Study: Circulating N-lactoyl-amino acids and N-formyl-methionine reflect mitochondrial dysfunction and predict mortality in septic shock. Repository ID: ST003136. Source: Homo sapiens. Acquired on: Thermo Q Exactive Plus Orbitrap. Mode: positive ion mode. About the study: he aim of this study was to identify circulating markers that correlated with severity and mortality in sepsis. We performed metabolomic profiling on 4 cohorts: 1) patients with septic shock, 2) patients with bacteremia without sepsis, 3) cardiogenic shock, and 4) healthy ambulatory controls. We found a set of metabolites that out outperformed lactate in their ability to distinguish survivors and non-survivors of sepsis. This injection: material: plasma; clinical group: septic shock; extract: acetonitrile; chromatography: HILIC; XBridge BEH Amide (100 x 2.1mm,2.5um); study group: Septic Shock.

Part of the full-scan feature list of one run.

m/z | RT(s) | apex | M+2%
214.084 | 329 | 1.9e5 | -
632.802 | 329 | 1.7e5 | -
124.923 | 329 | 1.7e5 | -
884.675 | 329 | 1.5e5 | -
355.012 | 329 | 1.4e5 | -
338.870 | 329 | 1.4e5 | -
276.867 | 329 | 1.1e5 | -
667.262 | 329 | 1.1e5 | -
762.958 | 330 | 1.2e6 | -
138.919 | 330 | 9.7e5 | -
666.980 | 330 | 6.5e5 | -
434.849 | 330 | 2.1e5 | -
572.780 | 330 | 1.8e5 | -
222.900 | 330 | 1.4e5 | -
557.874 | 331 | 1.1e6 | -
655.851 | 331 | 1.0e6 | -
132.066 | 331 | 7.3e5 | -
756.838 | 331 | 5.2e5 | -
559.873 | 331 | 4.5e5 | -
207.978 | 331 | 3.8e5 | -
796.774 | 331 | 2.5e5 | -
109.917 | 331 | 2.5e5 | -
321.908 | 331 | 2.0e5 | -
172.973 | 331 | 2.0e5 | -
234.937 | 331 | 1.8e5 | -
79.925 | 331 | 1.0e5 | -
404.866 | 332 | 1.2e6 | -
224.943 | 332 | 1.1e6 | -
459.898 | 332 | 1.1e6 | -
464.906 | 332 | 9.8e5 | -
319.910 | 332 | 9.7e5 | -
690.898 | 332 | 9.6e5 | -
136.933 | 332 | 9.5e5 | -
265.942 | 332 | 9.1e5 | -
620.955 | 332 | 8.2e5 | -
687.888 | 332 | 7.1e5 | -
589.911 | 332 | 6.3e5 | -
502.842 | 332 | 6.2e5 | -
221.933 | 332 | 6.0e5 | -
136.995 | 332 | 5.5e5 | -
136.949 | 332 | 4.9e5 | -
491.934 | 332 | 4.8e5 | -
306.889 | 332 | 4.8e5 | -
324.918 | 332 | 4.8e5 | -
494.944 | 332 | 4.8e5 | -
461.895 | 332 | 4.7e5 | -
698.796 | 332 | 4.6e5 | -
562.863 | 332 | 4.3e5 | -
401.856 | 332 | 4.3e5 | -
657.853 | 332 | 4.3e5 | -
366.911 | 332 | 4.2e5 | -
689.887 | 332 | 4.1e5 | -
406.864 | 332 | 3.9e5 | -
92.062 | 332 | 3.7e5 | -
660.838 | 332 | 3.2e5 | -
368.927 | 332 | 2.8e5 | -
420.897 | 332 | 2.8e5 | -
504.841 | 332 | 2.7e5 | -
464.887 | 332 | 2.7e5 | -
695.783 | 332 | 2.7e5 | -
499.833 | 332 | 2.7e5 | -
406.845 | 332 | 2.6e5 | -
303.879 | 332 | 2.6e5 | -
226.941 | 332 | 2.5e5 | -
94.933 | 332 | 2.5e5 | -
600.820 | 332 | 2.4e5 | -
518.874 | 332 | 2.4e5 | -
136.930 | 332 | 2.1e5 | -
633.787 | 332 | 1.4e5 | -
121.916 | 332 | 1.2e5 | -
138.931 | 332 | 1.0e5 | -
338.002 | 333 | 6.7e5 | -
380.975 | 333 | 5.5e5 | -
343.019 | 333 | 4.9e5 | -
718.933 | 333 | 4.9e5 | -
284.134 | 333 | 3.4e5 | -
334.992 | 333 | 3.0e5 | -
133.074 | 333 | 2.6e5 | -
136.952 | 333 | 1.5e5 | -
816.909 | 333 | 1.1e5 | -
564.843 | 333 | 9.6e4 | -
307.963 | 335 | 9.9e5 | -
501.919 | 335 | 8.0e5 | -
245.944 | 335 | 7.1e5 | -
599.896 | 335 | 7.0e5 | -
343.981 | 335 | 5.9e5 | -
305.063 | 335 | 5.2e5 | -
175.050 | 335 | 5.1e5 | -
213.006 | 335 | 4.6e5 | -
155.041 | 335 | 3.8e5 | -
171.030 | 335 | 3.7e5 | -
136.923 | 335 | 2.8e5 | -
343.921 | 335 | 2.6e5 | -
443.878 | 335 | 2.4e5 | -
176.865 | 335 | 2.4e5 | -
263.955 | 335 | 2.2e5 | -
345.900 | 335 | 2.1e5 | -
248.002 | 335 | 2.0e5 | -
670.717 | 335 | 1.6e5 | -
84.911 | 335 | 1.4e5 | -
